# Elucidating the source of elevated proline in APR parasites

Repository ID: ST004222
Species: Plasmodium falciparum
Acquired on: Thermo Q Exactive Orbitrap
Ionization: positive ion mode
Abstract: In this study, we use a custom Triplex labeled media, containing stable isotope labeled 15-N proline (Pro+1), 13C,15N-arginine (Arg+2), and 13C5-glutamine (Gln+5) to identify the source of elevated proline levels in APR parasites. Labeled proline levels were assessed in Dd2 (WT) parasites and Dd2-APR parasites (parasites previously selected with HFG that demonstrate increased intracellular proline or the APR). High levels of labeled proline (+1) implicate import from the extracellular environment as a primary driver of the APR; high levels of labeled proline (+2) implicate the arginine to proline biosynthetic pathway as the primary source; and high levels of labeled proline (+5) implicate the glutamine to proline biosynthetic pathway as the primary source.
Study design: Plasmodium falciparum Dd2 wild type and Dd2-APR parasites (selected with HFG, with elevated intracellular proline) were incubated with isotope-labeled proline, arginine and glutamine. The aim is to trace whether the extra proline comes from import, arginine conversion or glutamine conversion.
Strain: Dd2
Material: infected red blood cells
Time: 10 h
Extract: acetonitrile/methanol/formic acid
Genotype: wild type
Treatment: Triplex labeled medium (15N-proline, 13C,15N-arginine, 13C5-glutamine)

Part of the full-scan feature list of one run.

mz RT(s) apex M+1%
184.986 457 3.7e5 -
139.988 457 3.3e5 -
181.962 457 1.2e6 4
558.297 457 6.4e5 27
530.302 457 3.5e5 27
524.372 458 1.5e6 30
77.038 458 2.9e5 -
188.069 458 2.2e5 -
520.341 458 2.0e5 33
165.988 458 2.5e5 -
106.050 458 5.6e5 -
538.247 459 1.3e6 28
534.297 459 4.6e5 32
500.291 459 4.4e5 22
516.286 459 2.2e5 29
159.969 459 1.0e6 -
138.996 459 7.5e5 -
113.964 459 6.7e5 -
98.512 459 5.6e5 -
139.988 459 5.3e5 -
184.986 459 5.2e5 -
154.991 459 3.7e5 -
180.990 459 2.0e5 -
164.128 460 3.5e5 -
77.038 460 2.7e5 -
150.113 460 5.7e5 7
133.050 460 1.9e5 -
139.988 461 1.5e6 -
154.990 461 1.3e6 -
121.966 461 1.3e6 -
103.956 461 9.4e5 -
123.965 461 6.2e5 -
186.981 461 6.0e5 -
180.990 461 5.5e5 -
143.959 461 4.9e5 -
140.996 461 4.7e5 -
97.969 461 4.6e5 -
161.970 461 3.8e5 -
181.989 461 3.5e5 -
139.964 461 3.3e5 -
146.165 461 2.7e5 -
140.962 461 2.4e5 -
157.974 461 2.0e5 -
466.330 461 1.4e6 25
77.038 462 3.2e5 -
184.986 462 1.2e6 -
186.981 462 4.7e5 -
143.959 462 3.9e5 -
181.989 462 3.6e5 -
74.096 462 3.1e5 -
157.975 462 2.0e5 -
414.814 462 3.1e5 -
103.956 463 1.1e6 -
139.988 463 1.1e6 -
123.965 463 7.3e5 -
111.020 463 7.1e5 -
264.873 463 6.5e5 -
359.819 463 6.3e5 -
318.792 463 6.3e5 -
336.803 463 5.5e5 -
180.990 463 5.2e5 -
105.954 463 4.8e5 -
282.884 463 4.1e5 -
131.974 463 3.9e5 -
246.862 463 3.6e5 -
161.970 463 2.4e5 -
140.962 463 2.3e5 -
326.920 463 2.2e5 -
154.990 463 1.5e6 -
97.969 463 4.0e5 -
140.996 463 3.0e5 -
139.964 463 2.9e5 -
246.170 463 2.7e5 14
184.091 464 2.6e5 11
287.889 464 1.2e6 -
123.965 464 1.2e6 -
305.900 464 1.1e6 -
328.916 464 1.0e6 -
154.990 464 9.6e5 -
105.954 464 8.0e5 -
234.957 464 4.9e5 -
180.990 464 4.7e5 -
111.020 464 4.7e5 -
186.981 464 4.1e5 -
97.969 464 3.8e5 -
181.989 464 3.8e5 -
193.930 464 3.4e5 -
139.963 464 3.3e5 -
143.959 464 3.3e5 -
264.873 464 3.2e5 -
211.941 464 2.6e5 -
131.975 464 2.6e5 -
140.962 464 2.1e5 -
161.970 464 2.0e5 -
452.314 464 3.5e5 25
548.349 464 2.8e5 -
278.881 464 5.3e5 -
294.038 464 2.2e5 -
159.969 465 1.6e6 -
138.996 465 1.2e6 -
103.956 465 1.2e6 -
113.964 465 1.1e6 -
110.020 465 1.1e6 -
139.988 465 1.0e6 -
184.986 465 1.0e6 -
98.512 465 1.0e6 -
123.965 465 8.3e5 -
287.889 465 6.1e5 -
305.900 465 5.6e5 -
154.991 465 5.6e5 -
105.954 465 5.1e5 -
534.297 465 4.9e5 31
186.981 465 4.6e5 -
111.020 465 4.1e5 -
181.989 465 3.1e5 -
140.996 465 2.9e5 -
140.962 465 2.9e5 -
143.959 465 2.8e5 -
97.969 465 2.3e5 -
161.970 465 2.1e5 -
183.989 465 2.1e5 -
131.975 465 1.9e5 -
532.375 466 2.2e5 -
84.911 466 3.2e5 -
518.323 466 3.1e5 25
266.152 466 2.2e5 19
300.863 466 2.3e5 -
142.948 466 1.2e6 -
90.055 467 9.9e5 -
262.907 467 5.2e5 -
398.840 467 4.4e5 -
518.800 467 2.0e5 -
164.930 467 8.2e5 -
382.866 467 2.9e5 -
159.969 468 6.8e5 -
184.986 468 4.4e5 -
110.020 468 2.6e5 -
124.040 468 2.2e5 -
141.959 468 1.1e6 -
509.381 468 4.2e5 -
138.996 468 3.6e5 -
139.988 468 3.4e5 -
113.964 468 2.8e5 -
508.377 469 1.3e6 -
233.036 469 4.2e5 -
160.023 469 2.0e5 -
496.377 469 8.1e5 27
120.102 469 3.7e5 -
370.053 469 2.3e5 -
107.070 469 2.2e5 -
403.030 469 3.4e5 -
323.010 469 2.7e5 -
419.003 469 2.5e5 -
348.071 470 1.3e6 9
327.130 470 1.0e6 -
104.107 470 6.1e5 -
195.080 470 4.0e5 -
284.074 470 3.4e5 -
543.151 470 2.9e5 -
261.130 470 2.4e5 -
283.144 470 2.2e5 -
99.091 470 5.5e5 -
141.959 470 4.6e5 -
261.196 470 3.4e5 -
281.056 470 2.4e5 -
521.169 470 1.2e6 24
315.018 470 3.6e5 -
88.076 470 3.2e5 -
155.043 470 2.0e5 -
537.143 471 6.5e5 -
565.230 471 3.0e5 -
264.088 471 2.9e5 -
370.165 471 1.1e6 -
759.268 471 7.9e5 31
261.132 471 4.8e5 -
77.038 471 3.9e5 -
261.100 471 3.1e5 -
249.141 471 2.7e5 -
228.069 471 2.6e5 -
142.004 471 2.2e5 -
412.417 471 2.0e5 -
308.091 471 6.9e5 -
261.042 471 4.2e5 -
114.092 471 2.0e5 -
302.115 471 9.9e5 -
261.074 471 6.9e5 -
261.198 471 5.4e5 -
518.162 471 5.1e5 -
149.024 471 5.0e5 -
88.075 471 5.0e5 -
753.260 472 1.3e6 -
636.336 472 1.2e6 -
261.044 472 5.0e5 -
261.077 472 4.3e5 -
755.257 472 3.7e5 -
237.091 472 2.6e5 -
237.323 472 1.5e6 -
139.988 472 6.9e5 -
276.940 472 3.9e5 -
279.099 472 3.0e5 -
241.097 472 5.7e5 -
637.339 473 5.4e5 -
157.134 473 4.6e5 -
221.096 473 4.1e5 -
239.672 473 2.3e5 -
371.160 473 1.2e6 -
502.186 473 9.2e5 -
88.076 473 7.4e5 -
754.262 473 4.8e5 -
472.182 473 3.8e5 -
482.309 473 3.4e5 -
240.910 473 1.5e6 -
119.299 473 1.2e6 -
152.037 473 8.3e5 -
87.055 473 8.2e5 -
116.034 473 6.6e5 -
81.919 473 6.3e5 -
612.255 473 4.1e5 -
586.170 473 2.1e5 -
535.120 474 1.4e6 -
138.995 474 9.8e5 -
242.099 474 3.6e5 -
74.024 474 2.2e5 -
159.969 474 1.2e6 -
131.118 474 1.1e6 -
98.512 474 8.9e5 -
110.020 474 6.0e5 -
184.986 474 5.6e5 -
476.926 474 6.4e5 -
374.156 475 3.2e5 -
755.257 475 3.0e5 -
152.037 475 6.3e5 -
308.091 475 2.8e5 -
499.225 475 2.7e5 -
134.118 475 7.9e5 -
84.081 475 4.0e5 -
369.189 476 7.9e5 -
88.039 476 6.4e5 -
261.077 476 4.1e5 -
240.011 476 3.0e5 -
134.045 476 1.4e6 -
260.977 476 5.1e5 -
113.107 476 4.6e5 -
138.996 476 4.4e5 -
88.076 476 4.3e5 -
261.102 476 4.1e5 -
277.047 476 3.8e5 -
113.964 476 3.2e5 -
277.014 476 3.1e5 -
155.043 476 2.2e5 -
499.070 476 2.1e5 -
344.186 476 2.0e5 -
522.172 477 3.5e5 -
343.162 477 1.1e6 -
468.346 477 1.1e6 34
759.268 477 8.5e5 39
261.134 477 5.0e5 -
261.202 477 4.3e5 -
77.038 477 3.6e5 -
124.795 477 2.5e5 -
277.182 477 3.4e5 -
167.013 477 2.1e5 -
382.380 477 1.2e6 25
118.065 478 1.3e6 -
138.058 478 2.2e5 -
301.042 478 2.0e5 -
277.050 478 3.2e5 -
239.079 478 2.5e5 -
239.059 478 2.0e5 -
521.170 478 1.5e6 -
232.155 478 6.7e5 -
530.117 478 4.0e5 -
277.110 478 3.1e5 -
232.101 478 3.0e5 -
540.234 478 2.1e5 -
612.255 478 2.1e5 -
543.151 479 3.9e5 -
277.078 479 2.7e5 -
239.142 479 6.4e5 -
77.038 479 3.8e5 -
277.114 479 2.4e5 -
559.125 479 2.1e5 -
104.071 480 2.5e5 -
159.969 480 9.6e5 -
239.006 480 9.5e5 -
98.512 480 7.5e5 -
138.996 480 6.9e5 -
113.964 480 6.6e5 -
154.990 480 4.1e5 -
283.144 480 2.5e5 -
277.013 480 2.3e5 -
101.071 480 2.2e5 -
390.192 480 1.6e6 11
385.176 480 1.0e6 13
105.085 480 3.3e5 -
230.114 480 2.7e5 -
638.352 480 2.4e5 -
403.030 481 4.7e5 -
134.064 481 3.2e5 -
261.201 481 2.0e5 -
174.076 481 6.5e5 -
88.058 481 4.7e5 -
454.330 481 3.1e5 -
277.184 481 2.3e5 -
151.090 481 2.3e5 -
356.364 481 6.0e5 -
77.038 481 3.0e5 -
196.058 481 2.9e5 -
239.073 481 2.8e5 -
99.091 481 2.5e5 -
156.065 481 2.0e5 -
303.884 481 1.9e5 -
84.044 482 2.8e5 -
148.080 482 2.2e5 -
228.098 482 8.0e5 13
119.075 482 3.6e5 -
267.095 482 2.1e5 -
169.059 482 3.3e5 -
88.076 483 2.6e5 -
354.170 483 1.0e6 -
190.049 483 2.9e5 -
355.166 483 1.3e6 -
71.062 483 8.2e5 4
77.038 483 3.5e5 -
71.062 484 7.6e5 -
134.045 484 5.0e5 -
239.119 484 2.5e5 -
219.134 485 3.5e5 14
76.076 485 2.7e5 -
77.038 485 3.3e5 -
142.948 486 8.6e5 -
192.123 486 1.0e6 -
159.969 486 9.0e5 -
110.020 486 7.7e5 -
287.889 486 7.5e5 -
138.996 486 7.4e5 -
113.964 486 7.4e5 -
305.900 486 6.7e5 -
98.512 486 6.5e5 -
328.916 486 5.9e5 -
154.991 486 4.8e5 -
264.873 486 2.4e5 -
336.803 486 2.4e5 -
359.819 486 2.4e5 -
180.904 487 3.0e5 -
303.884 487 2.2e5 -
132.102 487 2.0e5 -
159.969 488 1.5e6 -
98.512 488 1.4e6 -
305.900 488 9.7e5 -
287.889 488 9.7e5 -
223.111 488 9.6e5 9
328.916 488 8.4e5 -
154.990 488 7.0e5 -
180.990 488 3.8e5 -
245.093 488 3.3e5 10
248.164 488 3.3e5 14
359.819 488 2.9e5 -
97.969 488 2.7e5 -
206.140 488 2.7e5 -
89.507 488 2.6e5 -
183.989 488 2.6e5 -
318.792 488 2.2e5 -
261.068 488 3.6e5 10
142.948 488 9.3e5 -
262.907 488 5.9e5 -
186.113 488 5.7e5 10
284.889 488 2.2e5 -
217.130 489 2.4e5 -
425.207 489 2.4e5 16
382.866 489 3.5e5 -
77.038 489 3.5e5 -
354.097 489 2.9e5 14
190.108 490 1.4e6 8
287.889 490 1.3e6 7
268.052 490 1.1e6 13
328.916 490 8.1e5 -
230.096 490 7.2e5 -
264.873 490 3.7e5 -
375.979 490 3.4e5 -
252.078 490 3.1e5 -
97.969 490 2.9e5 -
180.990 490 2.7e5 -
318.793 490 2.5e5 -
336.803 490 2.3e5 -
131.974 490 2.2e5 -
110.020 490 1.5e6 -
118.065 491 1.3e6 -
77.038 491 3.6e5 -
88.076 492 2.3e5 -
164.930 492 9.7e5 -
103.594 492 6.8e5 -
104.624 492 6.6e5 -
287.889 493 1.2e6 -
138.996 493 1.1e6 -
264.873 493 3.3e5 -
359.819 493 2.8e5 -
113.964 493 1.2e6 -
104.625 493 8.3e5 -
103.593 493 8.1e5 -
